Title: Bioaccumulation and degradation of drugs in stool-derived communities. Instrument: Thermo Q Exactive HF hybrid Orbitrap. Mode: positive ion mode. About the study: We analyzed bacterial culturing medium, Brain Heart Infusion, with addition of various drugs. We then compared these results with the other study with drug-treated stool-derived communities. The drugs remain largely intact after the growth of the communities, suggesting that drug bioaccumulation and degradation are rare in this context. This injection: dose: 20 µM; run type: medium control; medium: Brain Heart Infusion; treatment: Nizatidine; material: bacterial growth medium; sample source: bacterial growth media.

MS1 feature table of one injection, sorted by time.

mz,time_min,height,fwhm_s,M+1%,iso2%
166.5643,1.75,2.1e6,2,-,-
113.7260,1.75,1.5e6,3,-,-
114.0725,1.76,3.2e6,3,-,-
435.0824,1.76,1.7e6,4,-,-
313.1436,1.76,8.8e5,4,-,-
110.0203,1.77,3.7e6,20,-,-
131.0643,1.77,1.7e6,2,-,-
136.0483,1.77,1.1e6,3,-,-
275.0629,1.77,8.5e5,2,-,-
186.1237,1.77,7.9e5,4,-,-
113.7245,1.77,5.9e5,4,-,-
118.0654,1.77,2.8e6,35,-,-
83.2801,1.77,1.3e6,4,-,-
158.0272,1.77,1.2e6,33,-,-
83.5282,1.77,1.1e6,5,-,-
83.2815,1.77,9.1e5,5,-,-
269.1863,1.77,8.3e5,4,-,-
102.0917,1.78,2.3e6,5,-,-
336.1131,1.78,2.1e6,3,-,-
333.8231,1.78,1.6e6,4,-,-
330.4322,1.78,1.6e6,3,-,-
255.0176,1.78,1.1e6,4,-,-
127.0869,1.78,1.1e6,4,-,-
183.9890,1.79,8.2e5,9,-,-
89.0424,1.79,2.8e6,4,-,-
106.0689,1.79,1.9e6,4,-,-
292.1293,1.79,8.2e5,4,-,-
537.4574,1.79,7.8e5,2,-,-
243.0861,1.79,7.3e5,3,-,-
312.1920,1.80,2.2e6,3,-,-
286.1283,1.81,7.4e5,7,-,-
89.5072,1.81,6.2e5,8,-,-
103.8106,1.81,3.4e6,3,30,-
207.2068,1.81,2.7e6,3,-,-
164.0565,1.81,7.1e5,2,-,-
328.9155,1.81,6.6e5,2,-,-
104.4053,1.82,3.5e6,4,-,-
60.0814,1.82,2.0e6,4,-,-
81.0340,1.83,2.4e6,4,-,-
103.8087,1.83,1.4e6,4,-,-
104.4074,1.83,1.4e6,4,-,-
97.9691,1.83,1.1e6,6,-,-
181.9883,1.83,5.3e5,11,-,-
188.1282,1.83,4.3e6,6,-,-
247.1189,1.83,6.6e5,2,-,-
284.0329,1.83,6.5e5,2,-,-
147.1129,1.83,5.8e5,9,-,-
251.1755,1.84,1.6e6,3,-,-
289.0120,1.84,7.0e5,2,-,-
186.9811,1.84,6.1e5,7,-,-
95.0607,1.84,5.8e5,2,-,-
139.0867,1.85,4.8e6,4,8,-
72.0813,1.85,4.5e6,4,-,-
85.0765,1.85,3.8e6,3,-,-
187.0866,1.85,8.0e5,1,-,-
156.1021,1.85,8.1e5,2,-,-
139.1231,1.85,6.2e5,7,-,-
123.0919,1.85,6.0e5,5,-,-
214.1187,1.86,2.9e6,3,-,-
747.3717,1.86,2.6e6,4,51,11
186.0762,1.86,2.5e6,3,-,-
180.1021,1.86,1.5e6,3,-,-
208.1811,1.86,1.3e6,3,-,-
285.1600,1.86,1.1e6,2,-,-
390.1761,1.86,8.6e5,3,-,-
311.1061,1.86,6.0e5,3,-,-
199.1079,1.86,5.5e5,4,-,-
89.0601,1.86,5.2e5,5,-,-
272.1608,1.86,4.8e5,5,-,-
217.0643,1.86,4.7e5,3,-,-
299.1757,1.86,4.2e5,2,-,-
184.0969,1.86,3.5e5,3,-,-
230.1025,1.87,4.3e6,4,14,-
158.0926,1.87,2.0e6,3,-,-
272.1282,1.87,8.4e5,2,-,-
469.2664,1.87,5.6e5,3,-,-
267.1706,1.87,5.3e5,3,-,-
170.0925,1.87,5.3e5,2,-,-
92.0373,1.87,4.4e5,3,-,-
224.0119,1.87,4.3e5,2,-,-
200.9960,1.87,4.1e5,5,-,-
128.0821,1.87,4.1e5,2,-,-
317.1864,1.87,3.8e5,3,-,-
197.1286,1.87,3.6e6,3,9,-
313.2122,1.87,5.6e5,3,-,-
181.0973,1.87,4.6e5,6,-,-
510.2927,1.87,4.5e5,4,-,-
769.3529,1.87,4.0e5,3,-,-
235.1443,1.87,3.7e5,7,-,-
153.1023,1.88,4.8e6,11,8,-
151.0755,1.88,2.3e6,3,-,-
168.1021,1.88,1.8e6,3,-,-
182.0813,1.88,1.0e6,5,-,-
261.1236,1.89,9.9e5,3,-,-
86.0605,1.89,9.1e5,9,-,-
220.1082,1.89,8.0e5,2,-,-
487.2765,1.89,7.4e5,3,-,-
198.1126,1.89,5.3e5,3,-,-
243.1453,1.89,5.3e5,4,-,-
307.1445,1.89,5.1e5,3,-,-
